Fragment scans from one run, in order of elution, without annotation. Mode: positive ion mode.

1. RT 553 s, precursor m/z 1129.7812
idx       Peak m/z  height
=============================
1         131.0680  3
2         133.0826  6
3         177.1108  3
4         178.1137  4
5         179.1215  3
6         183.2095  3
7         1124.8198 6
8         1125.8257 14
9         1126.8286 7
10        1129.7800 100

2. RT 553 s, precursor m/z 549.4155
idx       Peak m/z  height
=============================
1         133.0856  64
2         177.1120  37
3         221.1398  29
4         341.3384  34
5         417.2366  52
6         540.9007  100
7         541.4023  40
8         543.3787  96
9         543.8800  71
10        549.4167  48

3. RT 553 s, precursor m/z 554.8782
idx       Peak m/z  height
=============================
1         133.0860  7
2         177.1116  12
3         188.1030  7
4         417.2420  7
5         543.3813  15
6         543.8821  20
7         551.8920  18
8         552.3942  37
9         552.8968  14
10        554.8741  100

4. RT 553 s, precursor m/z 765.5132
idx       Peak m/z  height
=============================
1         311.2516  5
2         312.2600  9
3         495.2355  7
4         495.2924  21
5         496.2922  11
6         511.2833  19
7         576.3593  6
8         603.4717  5
9         763.4348  8
10        765.5133  100

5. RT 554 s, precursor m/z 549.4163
idx       Peak m/z  height
=============================
1         133.0862  50
2         177.1114  37
3         417.2377  28
4         540.9021  66
5         541.4036  43
6         541.9066  19
7         543.3795  100
8         543.8826  57
9         544.3816  21
10        549.4160  38

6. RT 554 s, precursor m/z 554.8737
idx       Peak m/z  height
=============================
1         133.0870  9
2         177.1103  7
3         232.1275  7
4         543.3800  16
5         543.8809  18
6         544.3831  8
7         551.8917  25
8         552.3965  27
9         552.8955  12
10        554.8740  100

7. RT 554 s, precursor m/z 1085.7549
idx       Peak m/z  height
=============================
1         115.0740  2
2         117.0899  2
3         133.0860  8
4         706.2547  2
5         1080.8054 10
6         1081.5967 3
7         1081.8016 12
8         1082.8025 3
9         1083.8125 2
10        1085.7528 100

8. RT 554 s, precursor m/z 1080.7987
idx       Peak m/z  height
=============================
1         111.1180  6
2         133.0850  35
3         134.0891  9
4         141.1645  8
5         155.1815  16
6         159.0989  7
7         177.1111  17
8         178.1201  8
9         297.3121  8
10        1080.7965 100

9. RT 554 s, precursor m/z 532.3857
idx       Peak m/z  height
=============================
1         133.0844  72
2         134.0888  24
3         177.1120  100
4         221.1346  39
5         333.1838  27
6         395.2264  32
7         521.3665  79
8         521.8653  64
9         529.8787  93
10        530.3764  35

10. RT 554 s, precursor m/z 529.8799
idx       Peak m/z  height
=============================
1         133.0854  58
2         177.1111  50
3         254.1390  28
4         276.1570  31
5         395.2261  48
6         518.8887  28
7         521.3653  94
8         521.8709  51
9         522.3721  25
10        529.8783  100

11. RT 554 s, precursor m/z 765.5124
idx       Peak m/z  height
=============================
1         127.0447  8
2         235.2042  7
3         311.2589  14
4         349.0491  8
5         495.2884  41
6         496.2984  18
7         511.2868  33
8         588.3301  8
9         763.4986  11
10        765.5115  100

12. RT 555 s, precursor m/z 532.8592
idx       Peak m/z  height
=============================
1         133.0855  9
2         177.1136  13
3         395.2256  10
4         521.3665  18
5         521.8688  33
6         522.3669  9
7         529.8799  17
8         530.3797  25
9         530.8807  12
10        532.8577  100

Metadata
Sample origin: Alcyonacea (coral)
Instrument: maXis 4G
Preparation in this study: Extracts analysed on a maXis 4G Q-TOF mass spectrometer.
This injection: material: coral extract; method: maXis 4G, LC-MS/MS
Study: SIO coral
